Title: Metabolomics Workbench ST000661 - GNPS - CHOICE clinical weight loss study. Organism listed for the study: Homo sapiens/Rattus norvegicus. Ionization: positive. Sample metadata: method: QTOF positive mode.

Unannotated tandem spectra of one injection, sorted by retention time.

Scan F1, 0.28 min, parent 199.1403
54.9904 : 8.6 / 56.9688 : 3.0 / 98.9763 : 100.0 / 140.0019 : 37.6 / 155.0602 : 16.4 /
156.0682 : 46.2 / 157.0968 : 9.0 / 157.9739 : 15.9 / 158.0113 : 12.9 / 180.9767 : 2.8 /
181.0272 : 4.1 / 181.1223 : 3.1 / 184.0631 : 33.1 / 199.1441 : 19.3

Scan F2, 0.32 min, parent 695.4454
73.0302 : 13.0 / 87.0455 : 15.6 / 89.0613 : 63.7 / 124.0807 : 15.4 / 133.0861 : 100.0 /
146.0938 : 11.6 / 177.1120 : 74.2 / 221.1383 : 36.6 / 265.1640 : 18.4 / 267.1699 : 41.0 /
353.2194 : 12.5 / 635.3846 : 11.8 / 691.8348 : 12.3 / 695.4365 : 74.2

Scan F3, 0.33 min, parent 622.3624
89.0612 : 6.4 / 103.0400 : 2.6 / 131.0708 : 1.8 / 133.0861 : 10.9 / 177.1118 : 7.6 /
221.1373 : 2.3 / 235.1159 : 1.7 / 267.1721 : 3.8 / 587.3395 : 1.9 / 605.3342 : 22.4 /
613.8882 : 2.8 / 617.8870 : 4.2 / 620.4003 : 2.5 / 622.3647 : 100.0

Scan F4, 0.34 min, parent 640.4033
89.0609 : 12.4 / 133.0865 : 22.6 / 155.0978 : 5.1 / 177.1115 : 15.7 / 199.1246 : 3.9 /
221.1363 : 10.8 / 265.1686 : 3.8 / 267.1718 : 4.5 / 309.1923 : 3.7 / 397.2423 : 5.5 /
596.2990 : 6.8 / 629.0571 : 5.0 / 634.7270 : 24.3 / 640.4046 : 100.0

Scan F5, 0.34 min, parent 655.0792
89.0610 : 14.5 / 133.0860 : 25.1 / 175.0980 : 3.7 / 177.1111 : 19.5 / 199.1255 : 3.4 /
221.1391 : 6.1 / 265.1631 : 3.6 / 267.1718 : 4.3 / 353.2169 : 3.9 / 441.2727 : 3.4 /
643.7411 : 3.7 / 649.4075 : 20.0 / 652.9987 : 4.9 / 655.0803 : 100.0

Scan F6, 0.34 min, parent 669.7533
87.0444 : 2.8 / 89.0612 : 11.0 / 133.0857 : 17.6 / 177.1120 : 18.0 / 221.1387 : 8.0 /
243.1538 : 3.0 / 309.1868 : 2.9 / 353.2138 : 3.7 / 397.2426 : 2.7 / 415.2596 : 2.8 /
658.3928 : 3.1 / 664.0816 : 20.1 / 666.2148 : 4.1 / 669.7559 : 100.0

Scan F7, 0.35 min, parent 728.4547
73.0325 : 3.0 / 73.0685 : 3.4 / 87.0456 : 4.1 / 89.0611 : 10.8 / 133.0865 : 19.4 /
175.0964 : 3.3 / 177.1116 : 10.2 / 221.1371 : 5.2 / 267.1673 : 7.8 / 309.1889 : 3.2 /
590.3701 : 4.0 / 620.3951 : 3.3 / 722.7824 : 10.2 / 728.4592 : 100.0

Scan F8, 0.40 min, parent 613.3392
186.9984 : 1.4 / 202.9698 : 2.1 / 284.9751 : 5.5 / 411.0591 : 1.8 / 419.0425 : 1.3 /
433.0042 : 3.3 / 448.9750 : 3.9 / 530.9860 : 5.0 / 531.1863 : 1.8 / 553.2687 : 3.3 /
586.3821 : 2.5 / 586.6631 : 3.1 / 611.3842 : 3.5 / 613.3369 : 100.0

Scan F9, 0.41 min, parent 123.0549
52.0357 : 6.2 / 53.0415 : 5.2 / 53.0473 : 2.4 / 53.0542 : 2.0 / 78.0357 : 14.1 /
78.0460 : 2.1 / 78.9540 : 2.5 / 79.0506 : 3.1 / 80.0508 : 29.1 / 80.0722 : 6.2 /
106.0311 : 3.6 / 123.0560 : 100.0

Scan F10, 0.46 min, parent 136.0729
80.0491 : 2.2 / 92.0474 : 7.2 / 109.0152 : 5.2 / 119.0594 : 6.6 / 136.0716 : 100.0

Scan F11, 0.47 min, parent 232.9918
95.0833 : 4.7 / 131.0568 : 7.3 / 132.0826 : 9.2 / 173.0677 : 2.1 / 232.9933 : 100.0

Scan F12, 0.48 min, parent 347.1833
59.0678 : 2.0 / 116.9648 : 1.7 / 129.0684 : 2.1 / 131.0859 : 2.1 / 153.1378 : 100.0 /
171.0993 : 4.0 / 195.0347 : 4.8 / 200.0780 : 1.5 / 255.1082 : 2.5 / 287.1296 : 2.6 /
296.2307 : 2.7 / 329.1162 : 1.4 / 329.2178 : 2.1 / 347.1825 : 40.2
